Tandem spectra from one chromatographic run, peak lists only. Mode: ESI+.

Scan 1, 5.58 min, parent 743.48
726.4072	0.27
725.5105	1.00
724.5552	0.96
723.9333	0.12
711.7798	0.12
710.5802	0.44
707.3413	0.50
706.3342	0.42
705.2310	0.15
704.0853	0.17
699.4364	0.31
698.4365	0.28
681.3914	0.15
668.5135	0.16
663.5431	0.19
661.2252	0.12
660.3717	0.16
629.4052	0.20
628.4237	0.13
627.4222	0.15
625.1637	0.15
624.3240	0.13
623.2941	0.12
615.4570	0.12
612.3954	0.15
611.2968	0.30
577.6122	0.17
560.3859	0.20
555.4111	0.12
539.2831	0.12
538.2401	0.19
533.4655	0.19
528.3576	0.13
514.5311	0.12
512.3960	0.16
426.2915	0.24

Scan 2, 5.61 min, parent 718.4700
701.3792	0.16
700.4091	0.93
699.3763	1.00
686.4686	0.39
685.3002	0.42
682.3581	0.43
681.3805	0.60
680.6229	0.23
674.5573	0.17
673.4860	0.34
672.4216	0.21
671.2473	0.19
664.6852	0.11
659.2434	0.23
653.3340	0.11
637.4624	0.31
636.4161	0.16
635.2842	0.31
631.6201	0.13
605.4971	0.13
604.4995	0.15
603.5778	0.15
602.4280	0.12
601.5156	0.16
599.5321	0.13
587.4372	0.17
586.3583	0.29
585.3193	0.19
569.3297	0.12
552.3975	0.16
547.5681	0.31
538.3689	0.14
535.5236	0.38
534.4011	0.16
533.5272	0.21
517.3257	0.11

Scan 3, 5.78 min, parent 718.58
701.3337	0.35
700.3546	0.69
699.3921	1.00
686.4468	0.31
685.4371	0.25
682.3878	0.38
681.4590	0.48
680.6763	0.27
679.4206	0.20
674.4434	0.21
673.3159	0.29
671.3820	0.12
661.5703	0.14
660.7172	0.13
659.2737	0.18
649.2027	0.13
637.3798	0.25
636.3793	0.17
635.3625	0.21
628.7729	0.13
605.4155	0.12
604.4303	0.25
603.5178	0.21
599.5601	0.18
587.5276	0.11
586.4290	0.27
585.3515	0.23
552.4539	0.12
551.4557	0.11
547.5662	0.13
538.3773	0.29
536.4272	0.17
535.4474	0.17
534.2540	0.13
533.2760	0.18
463.2114	0.12

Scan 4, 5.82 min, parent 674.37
657.4512	0.17
656.3311	0.91
655.3107	1.00
652.3990	0.12
642.4133	0.17
641.4348	0.57
638.3814	0.29
637.3403	0.72
636.4844	0.18
635.2838	0.47
630.4030	0.17
629.4154	0.20
627.3598	0.14
615.3203	0.32
614.6932	0.14
613.3602	0.27
608.4392	0.09
599.4471	0.09
594.2691	0.12
593.3776	0.34
591.3096	0.22
568.5373	0.11
561.3370	0.12
560.2482	0.28
559.3412	0.11
558.3451	0.12
555.3712	0.18
554.2539	0.09
543.2889	0.21
542.2831	0.16
537.2981	0.10
532.3291	0.10
527.3866	0.09
508.2810	0.12
485.3081	0.09
425.3470	0.10

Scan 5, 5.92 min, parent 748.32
731.3876	0.28
730.3134	0.62
729.2688	1.00
716.8611	0.13
715.2147	0.34
712.5002	0.30
711.3268	0.43
709.2877	0.15
704.3065	0.15
703.3806	0.21
702.4135	0.11
701.4890	0.10
691.5812	0.10
689.4075	0.31
688.6139	0.19
685.4471	0.10
683.3984	0.10
668.4297	0.23
667.4133	0.14
666.3809	0.15
664.4342	0.10
659.6083	0.12
657.3720	0.15
634.5623	0.14
633.5861	0.10
631.3728	0.13
627.4524	0.11
617.4562	0.12
616.2756	0.17
601.2881	0.13
577.4438	0.13
548.3446	0.27
547.3438	0.83
533.3668	0.14
529.3572	0.10
503.3787	0.10

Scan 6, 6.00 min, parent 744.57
735.2745	0.12
727.4728	0.33
726.3947	1.00
725.4258	1.00
722.4132	0.15
716.5919	0.15
712.3478	0.49
711.2858	0.32
708.3405	0.39
707.3741	0.78
706.2855	0.13
705.3138	0.19
700.3654	0.15
699.4601	0.28
698.3256	0.15
697.1854	0.17
684.7428	0.16
683.2556	0.12
670.9348	0.12
663.4325	0.31
661.3046	0.12
650.7233	0.13
627.2989	0.17
625.4138	0.20
612.2604	0.26
611.2839	0.14
594.3981	0.13
579.4465	0.14
578.4701	0.12
560.3739	0.14
539.3852	0.14
533.4711	0.13
496.7845	0.14
426.3778	0.23
398.4072	0.13
318.2491	0.14

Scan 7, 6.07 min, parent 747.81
730.5187	0.26
729.4541	1.00
728.4287	0.87
719.4938	0.11
715.3619	0.17
714.4186	0.17
713.5947	0.11
712.5165	0.17
711.3110	0.32
710.2761	0.28
709.2611	0.11
703.4565	0.14
702.5287	0.09
701.6003	0.08
700.6832	0.09
698.3596	0.08
689.3049	0.22
683.2572	0.07
679.1423	0.10
667.4104	0.16
666.5665	0.11
665.3672	0.08
664.2038	0.30
659.4804	0.08
656.2635	0.07
650.7186	0.09
633.4396	0.16
631.4279	0.10
627.4496	0.08
616.3472	0.15
615.3003	0.09
614.3922	0.11
548.4402	0.11
547.3503	0.77
536.4144	0.08
503.5825	0.09

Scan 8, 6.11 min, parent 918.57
900.4288	0.12
899.4052	0.59
886.5007	0.17
885.4093	1.00
884.7159	0.09
873.4209	0.06
867.3967	0.06
805.3976	0.07
804.4001	0.18
803.5426	0.06
787.3701	0.04
786.3500	0.11
772.1703	0.08
715.5034	0.05
714.4303	0.05
699.4908	0.03
688.5019	0.06

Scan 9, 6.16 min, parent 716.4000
706.7260	0.13
699.4884	0.23
698.4231	0.83
697.4979	0.99
696.6960	0.16
684.3677	0.13
683.3075	0.37
680.4253	0.37
679.4272	0.47
678.7163	0.26
677.3574	0.19
672.4162	0.38
671.3092	0.24
669.3644	0.20
655.3525	0.31
654.6746	0.14
636.2380	0.15
635.2887	0.42
633.2902	0.16
603.2878	0.45
602.3204	0.26
600.4161	0.22
595.3230	0.42
586.2871	0.14
585.3658	0.21
584.4691	0.17
583.4149	0.20
582.3214	0.17
550.3672	0.23
535.4155	0.17
534.3169	0.53
533.3636	1.00
532.7485	0.14
527.3175	0.15
511.2162	0.20
459.2818	0.13

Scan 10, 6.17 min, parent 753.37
737.1906	0.11
736.1952	0.54
735.4204	0.70
734.4121	0.92
721.3257	0.29
720.3376	0.37
718.4493	0.18
717.3647	0.49
716.4086	0.32
715.5466	0.13
714.3885	0.16
709.3671	0.24
708.4221	0.40
706.3845	0.19
695.4376	0.16
693.2888	0.29
689.5724	0.10
686.4498	0.10
685.3754	0.13
681.2712	0.14
673.3760	0.17
672.5056	0.23
671.2897	0.14
670.2549	0.19
637.2362	0.15
633.5669	0.22
632.5458	1.00
631.5920	0.22
619.2394	0.11
589.3854	0.14
588.5757	0.21
587.2584	0.14
555.1451	0.11
552.4713	0.27
551.4238	0.11
346.2448	0.14

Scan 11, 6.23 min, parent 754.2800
745.0250	0.12
737.4890	0.23
736.3322	1.00
735.3302	0.79
734.4995	0.12
732.4449	0.11
725.3635	0.11
724.2690	0.11
721.1971	0.45
718.3425	0.17
717.2861	0.61
715.4644	0.23
710.4614	0.21
709.3871	0.27
707.4232	0.13
695.3531	0.15
694.4467	0.11
685.3140	0.14
682.2169	0.17
679.4316	0.13
673.4738	0.15
672.6874	0.11
671.4590	0.16
641.5268	0.18
639.4186	0.17
636.7386	0.11
634.4337	0.11
633.5094	0.36
631.5540	0.22
623.4748	0.19
622.4810	0.16
593.5386	0.10
564.8297	0.11
551.2196	0.13
511.3517	0.10
507.4352	0.11

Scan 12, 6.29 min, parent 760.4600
750.3341	0.12
743.3517	0.20
742.4323	1.00
741.3894	0.76
738.5035	0.09
728.3601	0.20
727.3365	0.44
724.5049	0.20
723.3302	0.55
721.3226	0.16
716.5430	0.13
715.5256	0.13
703.0439	0.09
701.2223	0.08
699.5539	0.12
698.5411	0.09
696.6969	0.11
685.2653	0.10
680.6215	0.10
679.4891	0.24
677.8610	0.08
676.8513	0.09
670.4873	0.09
661.3676	0.08
647.4791	0.08
645.4232	0.11
593.3886	0.08
589.3925	0.08
585.5203	0.08
551.0699	0.10
534.5345	0.08
533.4193	0.19
518.4415	0.20
517.4081	0.10
505.0365	0.09
503.3145	0.12

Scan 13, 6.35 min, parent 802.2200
792.6635	0.18
785.3812	0.23
784.2861	0.77
783.4309	1.00
782.7258	0.16
771.4918	0.17
769.3064	0.33
765.5394	0.34
764.8929	0.23
763.2789	0.19
762.3214	0.21
758.7091	0.13
757.5605	0.42
755.1398	0.15
745.5714	0.15
737.4871	0.18
730.4611	0.48
729.5421	0.26
722.5143	0.21
721.5670	0.50
703.5233	0.15
701.5675	0.21
694.6379	0.16
689.5146	0.33
687.3474	0.31
673.4584	0.20
672.5583	0.20
671.5479	0.16
670.5374	0.18
669.4600	0.41
553.4213	0.24
552.6134	0.16
551.3080	0.46
535.3727	0.21
533.5240	0.22
517.2244	0.16

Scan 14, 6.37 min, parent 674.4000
664.3468	0.17
657.4998	0.19
656.3557	0.81
655.3795	1.00
654.7595	0.23
652.7895	0.12
645.2260	0.12
643.2419	0.11
642.3784	0.29
641.3846	0.65
638.2500	0.38
637.2963	0.81
636.1513	0.17
635.2883	0.47
630.4639	0.17
629.2670	0.23
627.2915	0.15
619.3817	0.12
615.2128	0.25
613.3369	0.26
612.5493	0.11
610.3033	0.14
593.3290	0.20
591.2153	0.25
581.3308	0.09
561.3378	0.19
560.3242	0.33
559.3566	0.24
558.4171	0.10
555.5095	0.12
543.4785	0.22
542.3774	0.19
527.3372	0.09
511.4687	0.11
503.5138	0.11
491.8780	0.11

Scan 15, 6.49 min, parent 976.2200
959.3385	0.06
958.4122	0.28
957.4596	0.19
956.7151	0.08
947.7424	0.05
945.9534	0.11
944.4608	0.10
943.2675	0.12
939.7013	0.18
932.2975	0.15
931.4631	0.14
930.6569	0.07
929.6060	0.07
926.1305	0.05
898.1764	0.13
897.1818	0.64
895.8113	0.15
863.1854	1.00
862.2543	1.00
861.3374	0.28
846.1456	0.23
845.2101	0.25
844.3065	0.28
843.4392	0.07
842.4948	0.06
829.3221	0.06
819.2889	0.05
817.5023	0.08
749.2900	0.06
748.3260	0.06
747.2469	0.04
669.5052	0.05
633.3501	0.05
518.3880	0.04
495.1964	0.04
482.3985	0.06

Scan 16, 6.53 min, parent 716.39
706.1073	0.13
699.4237	0.13
698.3502	0.77
697.4089	1.00
696.6494	0.10
688.9308	0.11
687.3334	0.14
684.3718	0.13
683.3781	0.21
680.3867	0.35
679.3845	0.37
677.4280	0.17
672.6326	0.11
671.3539	0.15
658.3918	0.12
657.3566	0.15
656.2812	0.12
655.3938	0.25
641.3760	0.11
636.4468	0.17
635.4681	0.29
633.2767	0.21
603.3372	0.57
602.2593	0.12
601.3461	0.11
600.3646	0.15
595.3446	0.39
586.4631	0.11
585.4450	0.20
584.4381	0.17
551.2345	0.13
535.4346	0.13
534.3539	0.42
533.3521	0.82
511.4335	0.12
459.4260	0.11

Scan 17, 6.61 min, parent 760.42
750.9602	0.17
743.4475	0.25
742.4701	1.00
741.4784	0.82
732.3944	0.09
729.6171	0.12
728.5725	0.22
727.4041	0.44
725.3804	0.10
724.4264	0.31
723.5349	0.60
722.4963	0.28
721.2708	0.17
716.4761	0.12
715.5231	0.26
714.4154	0.13
713.3727	0.18
702.8092	0.14
698.7241	0.09
696.6460	0.09
679.4577	0.19
678.5256	0.14
672.4586	0.08
670.2172	0.08
646.5100	0.09
645.4403	0.14
643.4479	0.09
628.4084	0.13
627.6925	0.09
594.2939	0.10
550.4351	0.11
549.2952	0.13
533.2616	0.22
518.2997	0.30
488.4503	0.12
417.3906	0.10

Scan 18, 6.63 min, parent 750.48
733.3640	0.08
732.4910	0.31
731.3252	0.41
718.4110	0.06
717.4698	0.08
714.4263	0.14
713.3466	0.20
712.2911	0.05
711.3528	0.07
706.4004	0.08
705.4117	0.12
691.4005	0.11
690.6351	0.05
689.4086	0.06
678.4111	0.06
670.3113	0.08
669.3666	0.08
668.3857	0.09
667.1116	0.09
663.6644	0.05
637.5040	0.07
636.7009	0.05
635.4724	0.06
631.5415	1.00
619.3072	0.05
618.4662	0.10
617.2339	0.06
615.5809	0.08
607.5970	0.05
591.4614	0.06
588.4550	0.06
569.2231	0.06
551.4260	0.13
545.1254	0.09
529.2095	0.07
346.3075	0.11

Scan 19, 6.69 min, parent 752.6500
742.8180	0.04
735.4426	0.16
734.3704	0.29
733.4180	0.30
720.4940	0.14
719.2937	0.16
716.4446	0.12
715.4086	0.16
714.3915	0.06
713.2390	0.06
708.4755	0.05
707.4869	0.10
706.3956	0.08
697.5131	0.04
693.2197	0.10
692.1803	0.04
680.1913	0.08
679.4216	0.05
672.3995	0.07
671.3754	0.10
670.2759	0.07
669.3484	0.07
663.4990	0.04
637.6152	0.06
633.5155	0.11
632.6003	0.31
631.5446	1.00
624.5768	0.05
620.2898	0.04
619.2527	0.07
615.6299	0.06
604.3018	0.05
552.4962	0.09
551.4199	0.28
525.3750	0.04
346.3831	0.05

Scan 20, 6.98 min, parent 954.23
937.2386	0.15
936.3566	0.44
935.4745	0.68
932.0764	0.18
924.3469	0.27
922.4714	1.00
921.4471	0.79
917.6221	0.38
909.6500	0.83
897.7156	0.15
890.3096	0.30
886.9397	0.16
879.7822	0.20
854.2676	0.25
841.4597	0.18
840.2589	0.98
839.3995	0.23
838.6100	0.14
831.4905	0.21
824.2413	0.16
823.2650	0.30
822.1199	0.37
811.2025	0.13
793.6884	0.18
725.4255	0.30
724.5015	0.20
697.6357	0.18
689.3713	0.14
677.6656	0.14
636.5099	0.14
627.4965	0.17
610.2070	0.16
604.3890	0.14
589.4379	0.13
588.1139	0.18
387.4120	0.19

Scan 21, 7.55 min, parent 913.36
896.5159	0.08
895.3878	0.37
894.4745	0.41
893.5216	0.19
881.3884	0.37
880.3322	0.78
877.1670	0.10
868.4573	0.16
867.5408	0.06
866.3955	0.10
856.6682	0.07
853.4473	0.07
845.1885	0.07
840.0413	0.06
834.2885	0.17
824.4083	0.09
800.3381	0.37
799.1772	1.00
793.7262	0.10
791.8834	0.08
782.2809	0.26
781.3650	0.20
780.6622	0.11
768.7628	0.07
767.6742	0.13
765.5444	0.16
753.4911	0.07
750.5417	0.08
696.5468	0.06
685.3606	0.15
684.3813	0.09
683.5259	0.07
679.5446	0.07
667.3357	0.08
621.9679	0.07
474.2829	0.09

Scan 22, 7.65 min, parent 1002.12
984.4238	0.40
983.6160	1.00
982.6254	0.39
969.5255	0.26
968.7911	0.20
965.3923	0.86
958.3507	0.16
955.3065	0.29
941.5652	0.46
939.8302	0.18
938.6980	0.23
937.3939	0.24
929.7429	0.22
927.7032	0.44
920.7140	0.49
909.8787	0.14
904.8925	0.28
889.5465	0.22
888.0997	0.34
886.7545	0.22
872.4414	0.29
871.3112	0.32
870.3293	0.36
840.6171	0.17
839.6249	0.25
803.3259	0.20
800.7662	0.17
799.0940	0.20
739.7917	0.17
724.4838	0.16
699.5354	0.15
685.3341	0.16
648.1597	0.18
572.5043	0.22
567.3800	0.14
528.5898	0.20

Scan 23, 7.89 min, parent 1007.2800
989.6033	0.03
988.5562	0.11
975.2794	0.13
974.2983	1.00
962.3527	0.06
942.2251	0.06
894.4221	0.06
893.2136	0.29
876.2189	0.07
875.1918	0.05
861.1691	0.08
713.4943	0.07
687.3365	0.06

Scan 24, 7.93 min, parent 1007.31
989.5599	0.05
988.4105	0.15
975.3147	0.23
974.2837	1.00
962.4293	0.07
942.3284	0.06
894.2207	0.06
893.2394	0.21
876.1879	0.05
875.2931	0.08
861.3464	0.11
778.1991	0.04
713.3287	0.06
687.4426	0.05

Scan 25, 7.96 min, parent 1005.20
987.8009	0.39
986.6639	0.73
985.7904	0.40
981.1132	0.16
976.6735	0.19
975.7998	0.25
974.7209	0.28
972.5988	0.32
969.1824	0.22
968.3676	0.55
966.3507	0.42
959.4935	0.13
954.2190	0.19
946.6232	0.26
943.6770	0.29
940.3798	0.38
929.7415	0.13
923.5754	0.19
906.4640	0.14
893.9795	0.18
892.3893	0.15
891.1538	0.73
889.8301	0.22
888.7256	0.98
888.0411	0.14
879.6956	0.15
873.3542	1.00
871.1113	0.19
830.8954	0.15
815.4650	0.26
803.2504	0.17
767.5443	0.15
722.4550	0.21
679.7454	0.13
634.4741	0.19
554.4948	0.17

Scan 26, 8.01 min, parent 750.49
733.3469	0.08
732.3763	0.25
731.3138	0.40
722.1996	0.10
718.3571	0.12
717.4530	0.13
714.3527	0.23
713.3883	0.26
712.6140	0.09
711.1956	0.10
706.4973	0.10
705.4407	0.13
691.3647	0.12
689.3423	0.06
675.2717	0.05
674.2458	0.06
670.3461	0.18
669.3771	0.14
668.3984	0.10
667.3848	0.11
663.4731	0.05
660.3535	0.06
642.5815	0.05
637.2720	0.07
634.5714	0.05
631.5824	1.00
615.6537	0.06
607.3730	0.06
603.5308	0.05
568.6741	0.05
551.3542	0.31
549.5337	0.07
545.2524	0.06
533.3599	0.05
346.1948	0.18
255.2660	0.05

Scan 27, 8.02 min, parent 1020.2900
1002.8237	0.33
1001.4797	0.41
992.4690	0.12
988.4230	1.00
987.2551	0.46
984.3925	0.08
983.5597	0.10
981.7852	0.07
976.5247	0.09
975.8921	0.10
970.6019	0.12
955.8196	0.11
951.2850	0.10
931.2800	0.08
925.9944	0.15
923.0652	0.07
907.2933	0.38
906.4362	0.39
890.2314	0.09
889.2921	0.13
888.5162	0.14
875.5099	0.07
857.8820	0.11
842.7670	0.06
825.4983	0.08
814.6647	0.07
799.0719	0.06
792.6642	0.12
757.7167	0.08
737.5206	0.11
700.5274	0.07
636.6547	0.07
628.2819	0.16
602.5988	0.06
549.2488	0.07
521.3327	0.09

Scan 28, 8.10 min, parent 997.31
980.1565	0.05
979.2737	0.22
978.2646	0.77
965.2736	0.15
964.2548	1.00
961.3859	0.06
960.3507	0.15
958.4430	0.12
953.2715	0.04
952.3436	0.23
951.6266	0.04
950.5453	0.04
946.5001	0.16
933.5320	0.04
928.3832	0.14
926.3623	0.04
916.6188	0.04
896.5663	0.06
884.3583	0.10
883.3198	0.88
882.6897	0.18
866.3291	0.30
865.1990	0.25
851.3110	0.12
837.3813	0.05
834.1581	0.05
768.4377	0.04
767.5232	0.04
730.5991	0.07
714.4170	0.04
700.8727	0.04
698.8499	0.04
687.4637	0.05
673.7525	0.04
672.3859	0.08
661.3329	0.04

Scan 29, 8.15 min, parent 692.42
682.3080	0.11
675.4916	0.15
674.3649	0.58
673.3611	0.64
669.7778	0.16
660.5388	0.19
659.5129	0.22
656.4088	0.32
655.3607	0.64
654.4707	0.17
653.3135	0.21
648.4377	0.12
647.5209	0.16
646.4948	0.11
645.2529	0.12
633.2302	0.46
631.6667	0.14
619.2462	0.13
612.3663	0.17
611.4311	0.23
610.4146	0.19
609.2079	0.26
592.6428	0.12
577.4316	0.11
576.2958	0.58
574.6512	0.11
572.5686	0.34
571.5635	1.00
563.4399	0.12
561.3302	0.11
560.4279	0.14
551.3503	0.17
547.3088	0.14
535.4071	0.11
529.5000	0.14
503.2656	0.13

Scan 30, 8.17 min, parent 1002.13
989.3440	0.29
986.4744	0.35
984.7205	0.32
983.5360	1.00
982.5487	0.44
974.3475	0.22
973.0148	0.40
966.5934	0.29
965.6360	0.23
964.9423	0.21
963.0806	0.21
955.4290	0.16
943.5696	0.31
941.6882	0.19
937.2734	0.13
928.6205	0.20
927.6656	0.12
926.8677	0.20
888.4747	0.39
873.4686	0.18
871.6279	0.17
867.6433	0.15
863.3756	0.13
849.7489	0.20
830.6520	0.13
829.5887	0.23
828.7904	0.34
824.2161	0.14
812.7124	0.20
807.6216	0.14
772.9626	0.21
769.6006	0.15
745.3220	0.13
582.3815	0.14
512.3992	0.25
475.5612	0.25

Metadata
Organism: Pseudoalteromonas sp. OT59 and Penicillium citrinum
MS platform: LTQ FT
Treatment: co-culture
Study: Interaction between Pseudoalteromonas sp OT59 and Penicillium citrinum
Accession: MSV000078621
